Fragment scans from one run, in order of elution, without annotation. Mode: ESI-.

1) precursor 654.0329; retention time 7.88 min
strong [>15%]	96.970 290.966 362.049
weak [<15%]	241.011 289.033 291.962 300.051 312.948 323.022 324.031 329.018 330.023 332.114 362.116 370.929 398.123 402.996 636.184 654.042

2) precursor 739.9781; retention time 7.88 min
strong [>15%]	392.908 426.012
weak [<15%]	290.961 312.940 324.023 362.031 362.052 391.667 402.979 403.995 414.871 425.986 427.036 430.000 472.856 494.859 526.910 527.914 739.981

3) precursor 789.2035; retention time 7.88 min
strong [>15%]	290.969 392.900 392.917 402.979 426.021 605.928 691.254 709.217 709.247 739.931

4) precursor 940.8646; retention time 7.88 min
strong [>15%]	648.857 648.885 940.854
weak [<15%]	290.964 426.023 649.909 728.832 728.858

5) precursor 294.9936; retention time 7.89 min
strong [>15%]	111.008
weak [<15%]	43.000 59.014 67.015 78.958 83.006 85.026 85.036 96.973 112.009 129.011 129.025 136.979 137.007 138.988 155.000 155.017 199.004 232.967 294.990

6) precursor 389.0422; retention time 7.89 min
strong [>15%]	78.960 96.970 290.962
weak [<15%]	97.038 100.006 109.039 111.055 123.056 125.039 128.038 137.996 139.053 141.068 145.067 150.985 153.072 154.954 155.049 158.925 165.065 167.042 168.987 174.979 183.044 185.055 192.989 195.083 197.057 201.041 210.994 211.006 227.066 228.030 245.077 299.015 389.041

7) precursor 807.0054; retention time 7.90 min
strong [>15%]	402.994
weak [<15%]	482.969 620.060 806.995

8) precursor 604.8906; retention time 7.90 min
strong [>15%]	282.043 312.948 361.999 384.980 392.923 402.991
weak [<15%]	78.957 96.969 111.022 158.929 176.936 179.057 260.959 272.959 280.017 290.971 300.041 305.024 306.964 307.072 313.055 313.945 313.955 323.028 343.985 344.001 346.057 380.006 380.020 381.018 383.113 383.127 403.993 443.026 446.954 545.174

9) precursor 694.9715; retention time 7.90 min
strong [>15%]	402.997
weak [<15%]	312.950 404.002 606.056 606.077

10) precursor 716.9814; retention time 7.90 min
strong [>15%]	392.920 402.991
weak [<15%]	111.018 158.925 290.971 305.024 312.943 370.940 403.993 424.957 424.978 426.021 472.869 504.947 606.081 618.965

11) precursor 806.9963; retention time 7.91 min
strong [>15%]	402.997
weak [<15%]	403.999 482.969 806.999

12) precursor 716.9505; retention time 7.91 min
strong [>15%]	323.025 384.983 392.914 402.997 577.016
weak [<15%]	96.970 111.019 154.996 158.922 158.934 164.956 200.930 244.920 272.952 290.954 290.976 305.019 323.056 324.029 385.985 393.915 403.973 424.966 426.024 504.912 504.937 532.988 533.024 533.050 578.013

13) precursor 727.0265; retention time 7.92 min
strong [>15%]	402.991
weak [<15%]	384.989 392.928 404.001 426.015 577.000 577.033

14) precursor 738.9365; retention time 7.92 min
strong [>15%]	392.914 402.991 414.908 426.024 494.843 494.859 526.927
weak [<15%]	312.945 323.018 384.972 403.990 424.977 526.897 526.946 640.939 720.929 728.013

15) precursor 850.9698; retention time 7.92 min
strong [>15%]	402.994 504.956 526.920 606.894
weak [<15%]	323.038 392.911 403.996 406.958 424.986 426.027 426.035 504.934 508.911 527.030 527.972 606.866 606.918 738.935 752.934 752.977 753.035 828.883 832.950 832.995 833.153

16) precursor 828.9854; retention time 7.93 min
strong [>15%]	402.991 504.937 828.977
weak [<15%]	305.022 323.020 404.001 406.964 426.009 426.024 505.945 584.908 629.053 629.070 730.977

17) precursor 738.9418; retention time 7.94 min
strong [>15%]	290.966 312.953 383.020 392.917 402.991 414.899 444.962 494.862 526.923 640.946
weak [<15%]	158.923 176.934 236.890 272.094 300.043 304.053 305.007 323.012 323.028 332.924 332.939 364.975 382.978 405.002 414.931 424.986 426.009 445.965 480.976 702.918 716.905 720.872 720.918 720.940 730.859

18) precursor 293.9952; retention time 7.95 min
strong [>15%]	87.005 111.008
weak [<15%]	42.002 67.020 78.959 85.028 154.999 198.010

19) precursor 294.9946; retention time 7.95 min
strong [>15%]	111.011
weak [<15%]	67.020 78.962 83.013 85.028 96.965 136.986 154.999 199.000

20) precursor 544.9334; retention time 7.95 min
strong [>15%]	78.960 282.850 300.857 312.940 323.030 410.985 424.974 446.947 465.037
weak [<15%]	96.963 111.006 128.034 154.999 158.918 161.045 176.931 210.989 220.969 221.069 272.945 282.869 300.036 300.051 301.042 301.054 318.932 323.096 334.993 346.049 349.017 381.970 426.015 446.977 447.030 448.005 526.917

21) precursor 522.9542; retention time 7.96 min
strong [>15%]	158.927 312.945 323.025 402.994 424.974
weak [<15%]	78.955 96.966 111.021 128.034 140.975 176.931 192.989 211.004 254.947 260.957 278.878 278.894 290.966 294.939 305.022 349.022 381.964 384.986 403.993 406.964 407.999 425.971 426.003 426.021 486.902 504.928 505.029

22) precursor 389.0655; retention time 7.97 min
strong [>15%]	78.959 96.969 290.966
weak [<15%]	109.041 123.053 128.034 138.980 139.051 143.046 145.065 150.976 153.069 155.047 158.923 167.045 168.991 174.987 176.938 183.042 185.051 192.991 197.058 245.079 257.079 272.959 291.069 355.049

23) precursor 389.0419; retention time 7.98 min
strong [>15%]	78.958 96.970 290.969
weak [<15%]	84.045 100.002 111.053 123.055 127.051 128.036 134.025 138.975 139.051 143.046 145.060 150.981 153.071 155.047 158.925 158.930 167.053 168.983 171.072 174.983 176.931 181.099 183.032 183.046 185.063 192.993 197.047 197.058 256.127 272.959 291.067 355.049 389.044

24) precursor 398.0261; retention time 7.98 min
strong [>15%]	78.959 96.958 96.969 199.004 300.041
weak [<15%]	62.965 109.036 111.059 123.061 136.960 136.970 138.981 139.043 158.918 158.925 168.983 174.946 174.977 202.922 282.040 290.959 299.114 301.045 355.049 389.024

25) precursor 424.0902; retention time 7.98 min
strong [>15%]	78.960 96.969 128.036 138.983 158.922 168.989 176.931 198.917 210.997 228.019 280.019 304.051 312.948 323.018 335.065 381.962
weak [<15%]	136.956 158.927 165.070 167.053 178.870 178.884 179.045 179.883 180.904 196.030 218.088 225.037 226.082 240.930 253.044 254.078 262.082 308.075 312.923 335.073

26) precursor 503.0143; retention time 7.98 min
strong [>15%]	78.962 96.970 200.931 242.855 259.024 272.956 305.014 384.983 402.994
weak [<15%]	128.031 158.916 158.929 178.882 179.877 180.894 192.991 196.895 196.983 198.992 258.943 260.862 272.926 274.901 274.917 290.971 306.075 312.945 323.018 324.856 324.869 354.869 405.002 410.982 443.985 467.968 467.996

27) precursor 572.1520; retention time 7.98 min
strong [>15%]	78.962 96.969 113.026 131.036 134.043 157.018 158.925 175.024 193.032 258.938 271.994 272.947 272.966 290.976 295.060 300.036 304.985 312.955 312.963 323.025 340.100 346.047 349.028 378.099 384.983 392.869 396.124 397.103 402.994 403.010 407.985 408.005 494.109 498.146 502.997 512.127

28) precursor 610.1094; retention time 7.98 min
strong [>15%]	253.048 271.059 272.087 306.071 338.045 610.117
weak [<15%]	96.969 143.048 165.059 174.974 193.030 209.051 225.050 254.073 259.024 259.038 271.077 290.954 303.013 304.061 305.027 306.085 312.938 319.052 337.015 350.089 363.998 384.986 385.979 386.976 386.995 388.996 396.107 548.097 572.075 574.875

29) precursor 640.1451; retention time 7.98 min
strong [>15%]	96.961 253.048 261.130 271.049 271.063 272.091 292.974 300.046 300.129 300.862 305.032 316.957 339.196 380.017 403.002 444.938 447.982 478.840 542.015 543.023 553.079 553.105 553.129 560.183 610.082 610.120 623.209 638.153

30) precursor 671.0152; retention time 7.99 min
strong [>15%]	402.991 652.050
weak [<15%]	96.968 304.980 323.015 323.033 346.975 384.980 404.001 404.021 516.984

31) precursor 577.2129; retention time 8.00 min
strong [>15%]	78.959 96.969 158.927 176.936 254.988 323.023 352.961 384.989 402.994 533.005
weak [<15%]	111.022 177.940 190.983 208.986 211.000 238.993 244.918 252.966 255.989 262.897 290.950 305.007 305.029 353.951 380.946 400.988 401.013 402.963 403.984 404.010

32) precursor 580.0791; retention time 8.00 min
strong [>15%]	254.990 323.025 324.026 402.997 403.996
weak [<15%]	78.958 96.968 111.019 112.023 158.925 255.994 305.015 306.024 384.983 385.985 404.996

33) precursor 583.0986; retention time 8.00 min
strong [>15%]	158.925 254.995 323.025 324.031 402.997 403.999 580.035
weak [<15%]	78.958 96.969 111.016 112.024 160.928 192.987 237.977 255.985 258.993 259.024 272.950 273.953 281.034 290.964 290.981 291.974 305.012 306.026 325.028 327.028 384.983 385.987 387.123 389.008 405.002 405.995 406.992 579.026 581.023

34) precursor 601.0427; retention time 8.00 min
strong [>15%]	424.972
weak [<15%]	312.950 312.970 323.025 402.994 403.976 404.004 406.955 406.972 425.969 580.021

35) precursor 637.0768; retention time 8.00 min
strong [>15%]	158.916 192.989 253.044 271.054 290.974 305.049 312.945 313.045 323.015 336.902 362.044 377.996 402.985 402.997 403.982 424.960 502.900 520.874 520.893 538.922 539.170 540.005 540.041 593.054 610.100 610.135 611.121 618.905

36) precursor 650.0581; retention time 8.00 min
strong [>15%]	323.023 326.030 326.045 328.035 650.057
weak [<15%]	78.960 96.969 132.029 158.918 211.002 390.028 402.982 405.975 408.010 417.000 505.992 540.064

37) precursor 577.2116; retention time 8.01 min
strong [>15%]	158.927 176.938 254.995 323.033 352.971 402.994 408.008
weak [<15%]	78.955 96.968 111.024 134.045 208.984 236.973 238.887 272.954 290.969 305.015 322.049 336.964 353.962 384.969 384.986 385.985 400.993 401.022 403.019 403.970 426.003 445.140 505.970 505.996 533.018 559.166

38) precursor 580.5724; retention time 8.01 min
strong [>15%]	254.990 323.025 325.031 402.997 403.996 405.002 579.023
weak [<15%]	78.959 96.969 111.019 158.923 160.930 255.989 256.993 272.957 305.017 306.019 307.018 324.026 384.978 385.987 386.985

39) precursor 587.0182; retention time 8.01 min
strong [>15%]	254.995 256.993 323.028 324.026 325.036 403.002 404.010 405.002 410.970 579.023 581.030 587.013
weak [<15%]	78.960 111.021 113.021 158.923 174.987 236.971 236.984 255.987 255.998 262.972 272.954 273.965 290.974 305.017 306.022 307.023 316.948 328.047 384.972 384.989 385.985 386.990 550.897 580.035

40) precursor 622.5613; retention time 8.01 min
strong [>15%]	78.958 78.967 111.022 134.048 174.979 254.997 272.952 287.006 305.017 323.030 324.026 328.050 363.031 384.978 402.997 404.024 404.988 410.985 499.022 524.938 555.021 555.050 567.035 579.040 581.033 611.020 611.075
weak [<15%]	96.964 192.993 210.998 254.983 276.969 286.982 307.020 446.968 578.996

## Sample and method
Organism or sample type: Homo sapiens
Instrument: ABI Sciex 6600 TripleTOF
Preparation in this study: Cells washed with PBS, extracted with cold methanol/acetonitrile (1:1), dried, redissolved in acetonitrile/water; HILIC (BEH Amide) with ammonium acetate/hydroxide and acetonitrile gradient; AB Sciex 6600 TripleTOF, positive and negative modes.
Strain: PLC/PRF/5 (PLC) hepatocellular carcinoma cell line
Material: Cultured cells
Genotype: wild type
This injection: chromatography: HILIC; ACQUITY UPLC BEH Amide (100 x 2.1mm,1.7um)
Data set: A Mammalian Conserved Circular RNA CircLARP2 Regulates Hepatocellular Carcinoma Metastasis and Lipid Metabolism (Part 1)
